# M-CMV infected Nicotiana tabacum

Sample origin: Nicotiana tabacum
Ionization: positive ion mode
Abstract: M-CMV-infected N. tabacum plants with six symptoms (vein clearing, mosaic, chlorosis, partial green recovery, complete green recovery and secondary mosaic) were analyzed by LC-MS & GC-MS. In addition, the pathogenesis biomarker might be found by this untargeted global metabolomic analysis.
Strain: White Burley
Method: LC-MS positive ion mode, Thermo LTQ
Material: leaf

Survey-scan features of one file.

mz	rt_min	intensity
295.1	5.73	1.6e4
820.8	5.73	1.5e4
854.8	5.73	1.4e4
837.7	5.73	1.3e4
409.4	5.73	1.1e4
984.3	5.73	1.1e4
367.6	5.73	1.1e4
950.5	5.74	2.1e4
688.5	5.74	1.9e4
744.9	5.74	1.8e4
448.3	5.74	1.6e4
871.9	5.74	1.4e4
669.7	5.74	1.3e4
846.8	5.75	3.1e4
970.7	5.75	2.3e4
896.9	5.75	1.7e4
993.8	5.75	1.5e4
860.9	5.75	1.4e4
943.4	5.75	1.2e4
800.4	5.75	1.1e4
904.6	5.75	3.2e4
923.0	5.75	2.1e4
930.7	5.75	1.4e4
909.8	5.76	4.7e4
687.4	5.76	2.8e4
95.6	5.76	2.7e4
945.8	5.76	2.7e4
969.9	5.76	2.4e4
86.3	5.76	2.4e4
862.9	5.76	1.8e4
707.9	5.76	1.7e4
502.4	5.76	1.5e4
621.7	5.76	1.1e4
552.5	5.77	5.7e4
617.7	5.77	5.5e4
947.8	5.77	3.7e4
568.8	5.77	3.6e4
911.9	5.77	3.0e4
750.7	5.77	2.7e4
853.9	5.77	2.1e4
659.9	5.77	1.8e4
847.9	5.77	1.8e4
579.8	5.77	1.8e4
818.8	5.77	1.7e4
844.5	5.77	1.7e4
855.3	5.77	1.6e4
507.6	5.77	1.6e4
566.9	5.77	1.5e4
717.6	5.77	1.5e4
958.5	5.77	1.4e4
691.7	5.77	1.4e4
673.4	5.77	1.4e4
676.9	5.77	1.3e4
549.8	5.77	1.3e4
677.8	5.77	1.1e4
705.8	5.77	3.3e4
195.1	5.77	1.6e4
549.4	5.77	1.5e4
790.6	5.77	1.4e4
563.7	5.77	1.3e4
964.5	5.77	1.1e4
831.7	5.78	2.9e4
481.6	5.78	2.8e4
723.9	5.78	2.3e4
689.5	5.78	2.1e4
943.9	5.78	2.0e4
848.8	5.78	2.0e4
522.7	5.78	1.8e4
929.7	5.78	1.7e4
581.6	5.78	1.3e4
693.8	5.78	1.1e4
504.4	5.79	5.5e4
890.9	5.79	4.6e4
509.6	5.79	3.0e4
809.8	5.79	2.8e4
968.1	5.79	2.6e4
920.0	5.79	2.4e4
821.9	5.79	2.2e4
793.3	5.79	2.2e4
877.9	5.79	2.2e4
369.4	5.79	2.0e4
842.2	5.79	2.0e4
800.8	5.79	1.8e4
998.0	5.79	1.8e4
874.9	5.79	1.7e4
949.9	5.79	1.7e4
987.5	5.79	1.7e4
569.6	5.79	1.6e4
616.9	5.79	1.6e4
476.2	5.79	1.5e4
640.6	5.79	1.5e4
654.7	5.79	1.5e4
521.7	5.79	1.3e4
965.0	5.79	1.3e4
928.2	5.79	1.3e4
736.7	5.79	1.2e4
286.5	5.79	1.1e4
747.5	5.79	1.1e4
953.4	5.79	4.4e4
796.2	5.79	3.8e4
889.9	5.79	3.4e4
598.9	5.79	3.1e4
881.6	5.79	2.9e4
822.6	5.79	2.8e4
516.4	5.79	2.8e4
623.6	5.79	2.8e4
760.6	5.79	2.1e4
583.6	5.79	2.0e4
122.9	5.79	1.8e4
744.2	5.79	1.8e4
861.9	5.79	1.7e4
926.7	5.79	1.7e4
714.3	5.79	1.4e4
171.2	5.79	1.4e4
400.3	5.79	1.3e4
285.3	5.79	1.3e4
678.8	5.79	1.2e4
82.9	5.79	1.1e4
730.7	5.79	1.1e4
657.7	5.79	1.1e4
973.9	5.80	5.2e4
408.3	5.80	5.0e4
913.9	5.80	3.7e4
716.5	5.80	1.5e4
105.1	5.80	1.5e4
843.8	5.80	1.4e4
826.5	5.80	1.3e4
928.7	5.80	1.2e4
628.4	5.80	1.2e4
543.5	5.80	1.1e4
641.6	5.80	1.1e4
303.5	5.81	4.5e4
584.6	5.81	4.1e4
585.5	5.81	4.0e4
161.0	5.81	3.7e4
921.9	5.81	3.2e4
749.8	5.81	3.0e4
903.9	5.81	2.9e4
824.7	5.81	1.9e4
918.7	5.81	1.8e4
672.5	5.81	1.8e4
967.7	5.81	1.6e4
592.5	5.81	1.6e4
927.2	5.81	1.4e4
972.8	5.81	1.3e4
899.7	5.81	1.3e4
920.8	5.81	1.3e4
656.7	5.81	1.3e4
995.9	5.81	1.2e4
393.3	5.81	1.2e4
734.7	5.81	1.1e4
837.9	5.81	1.1e4
610.5	5.82	4.4e4
880.7	5.82	3.2e4
340.6	5.82	2.9e4
882.9	5.82	2.8e4
923.8	5.82	2.6e4
567.5	5.82	2.6e4
597.7	5.82	2.6e4
912.7	5.82	2.1e4
495.6	5.82	2.1e4
645.7	5.82	1.9e4
628.7	5.82	1.8e4
741.9	5.82	1.6e4
186.2	5.82	1.5e4
294.8	5.82	1.5e4
325.5	5.82	1.4e4
373.6	5.82	1.4e4
690.7	5.82	1.4e4
695.8	5.82	1.2e4
648.2	5.82	1.2e4
169.1	5.82	1.2e4
902.0	5.82	1.2e4
395.5	5.82	1.2e4
122.2	5.82	1.1e4
827.0	5.82	1.1e4
315.3	5.82	1.1e4
207.3	5.82	1.1e4
524.6	5.82	3.8e4
969.9	5.82	1.9e4
980.8	5.82	1.8e4
591.8	5.82	1.6e4
546.6	5.82	1.6e4
933.7	5.82	1.6e4
848.5	5.82	1.4e4
846.5	5.82	1.3e4
491.3	5.82	1.2e4
945.2	5.82	1.1e4
917.4	5.83	4.9e4
977.8	5.83	3.8e4
496.6	5.83	1.4e4
972.0	5.83	1.3e4
901.0	5.83	1.2e4
832.7	5.84	2.9e4
509.6	5.84	2.0e4
742.7	5.84	1.9e4
202.2	5.84	1.6e4
626.0	5.84	1.2e4
625.6	5.85	1.5e4
626.7	5.85	1.4e4
947.0	5.85	1.1e4
408.2	5.85	5.0e4
804.7	5.85	4.9e4
839.2	5.85	4.4e4
930.3	5.85	3.4e4
901.8	5.85	1.8e4
962.7	5.85	1.6e4
792.8	5.85	1.4e4
860.2	5.85	1.3e4
987.0	5.85	1.2e4
670.7	5.85	1.1e4
244.3	5.86	4.8e4
309.3	5.86	2.0e4
872.9	5.86	1.5e4
366.5	5.86	1.4e4
591.5	5.86	1.4e4
385.5	5.86	1.1e4
490.3	5.87	4.0e4
915.7	5.87	4.0e4
827.7	5.87	3.1e4
360.3	5.87	3.1e4
611.6	5.87	2.6e4
660.5	5.87	2.6e4
440.3	5.87	1.6e4
749.7	5.87	1.5e4
925.3	5.87	1.1e4
914.6	5.87	2.8e4
714.5	5.87	2.7e4
918.4	5.87	2.0e4
469.6	5.87	1.5e4
743.7	5.87	1.2e4
671.7	5.87	1.1e4
621.6	5.88	4.8e4
322.4	5.88	4.2e4
930.7	5.88	3.9e4
813.0	5.88	3.8e4
523.7	5.88	3.0e4
643.7	5.88	2.2e4
747.9	5.88	1.8e4
740.7	5.88	1.7e4
865.0	5.88	1.3e4
920.6	5.88	1.1e4
868.5	5.88	1.1e4
740.5	5.89	2.8e4
684.5	5.89	2.1e4
641.8	5.89	1.3e4
642.7	5.89	1.2e4
362.3	5.90	5.9e4
367.5	5.90	5.3e4
951.9	5.90	2.6e4
856.8	5.90	2.1e4
834.7	5.90	2.0e4
838.5	5.90	2.0e4
932.6	5.90	1.8e4
300.4	5.90	1.7e4
104.1	5.90	1.5e4
852.7	5.90	1.4e4
431.7	5.90	3.8e4
889.8	5.90	3.0e4
295.1	5.90	2.1e4
210.2	5.90	1.9e4
923.0	5.90	1.8e4
361.6	5.90	1.5e4
958.1	5.90	1.4e4
206.2	5.90	1.3e4
988.1	5.90	1.2e4
985.9	5.90	1.2e4
617.6	5.90	1.2e4
872.6	5.90	1.1e4
239.3	5.90	1.1e4
786.8	5.91	4.7e4
850.7	5.91	3.2e4
471.6	5.91	2.7e4
983.9	5.91	2.4e4
876.8	5.91	2.2e4
895.8	5.91	2.1e4
920.0	5.91	2.0e4
833.9	5.91	2.0e4
978.6	5.91	1.6e4
539.4	5.91	1.3e4
754.0	5.91	1.1e4
391.3	5.92	4.6e4
907.8	5.92	3.7e4
544.5	5.92	3.4e4
646.6	5.92	3.1e4
227.1	5.92	2.7e4
647.7	5.92	2.1e4
913.6	5.92	1.8e4
953.8	5.92	1.4e4
643.1	5.92	1.3e4
736.7	5.92	1.3e4
651.8	5.92	1.2e4
427.4	5.92	1.2e4
632.7	5.92	1.1e4
371.4	5.92	1.1e4
209.2	5.92	1.1e4
805.8	5.92	4.6e4
549.6	5.92	3.1e4
849.6	5.92	2.6e4
185.1	5.92	2.4e4
843.8	5.92	1.8e4
581.1	5.92	1.4e4
975.0	5.92	1.2e4
208.2	5.92	1.2e4
445.5	5.92	1.2e4
674.5	5.93	5.4e4
806.7	5.93	4.0e4
581.4	5.93	3.1e4
631.3	5.93	2.0e4
884.9	5.93	1.4e4
390.7	5.93	1.4e4
984.9	5.93	1.4e4
705.8	5.94	4.0e4
880.2	5.94	3.3e4
621.5	5.94	3.1e4
637.6	5.94	2.2e4
981.0	5.94	1.7e4
432.5	5.94	1.4e4
122.2	5.94	1.4e4
854.9	5.94	1.4e4
644.6	5.94	1.2e4
765.2	5.94	1.1e4
90.2	5.94	1.1e4
638.4	5.94	3.9e4
975.9	5.94	3.8e4
917.0	5.94	3.4e4
159.0	5.94	3.2e4
863.7	5.94	1.7e4
287.0	5.94	1.6e4
164.2	5.94	1.4e4
566.6	5.94	1.2e4
767.9	5.94	1.2e4
846.7	5.94	1.2e4
994.7	5.94	1.2e4
921.0	5.94	1.2e4
633.6	5.94	1.1e4
628.9	5.94	1.1e4
685.8	5.95	5.7e4
970.0	5.95	2.6e4
645.7	5.95	2.2e4
736.4	5.95	1.7e4
311.4	5.95	1.7e4
918.5	5.95	1.5e4
648.7	5.95	1.1e4
808.7	5.96	4.7e4
90.9	5.96	3.9e4
815.8	5.96	3.6e4
804.7	5.96	3.5e4
455.6	5.96	3.1e4
667.8	5.96	2.4e4
883.8	5.96	2.4e4
760.0	5.96	2.2e4
624.6	5.96	2.2e4
904.0	5.96	2.1e4
864.7	5.96	2.1e4
878.9	5.96	2.0e4
938.7	5.96	2.0e4
908.9	5.96	1.9e4
902.8	5.96	1.9e4
766.1	5.96	1.8e4
862.6	5.96	1.7e4
160.3	5.96	1.6e4
959.8	5.96	1.5e4
954.8	5.96	1.5e4
990.1	5.96	1.4e4
369.4	5.96	1.4e4
658.5	5.96	1.4e4
764.0	5.96	1.2e4
950.7	5.96	1.2e4
951.7	5.96	1.2e4
581.8	5.96	1.1e4
746.9	5.96	1.1e4
375.8	5.97	6.1e4
301.3	5.97	4.8e4
660.5	5.97	4.0e4
306.5	5.97	3.4e4
623.7	5.97	3.0e4
915.6	5.97	2.5e4
810.5	5.97	2.4e4
359.3	5.97	2.0e4
789.8	5.97	1.8e4
893.3	5.97	1.8e4
754.6	5.97	1.6e4
867.9	5.97	1.5e4
715.8	5.97	1.3e4
234.2	5.97	1.3e4
579.6	5.97	1.2e4
151.1	5.97	1.1e4
225.3	5.97	1.1e4
989.6	5.97	1.1e4
999.6	5.97	1.1e4
376.2	5.97	6.1e4
865.4	5.97	6.0e4
890.5	5.97	5.2e4
679.6	5.97	2.4e4
893.8	5.97	2.1e4
945.8	5.97	2.1e4
341.5	5.97	2.0e4
610.4	5.97	1.9e4
947.1	5.97	1.8e4
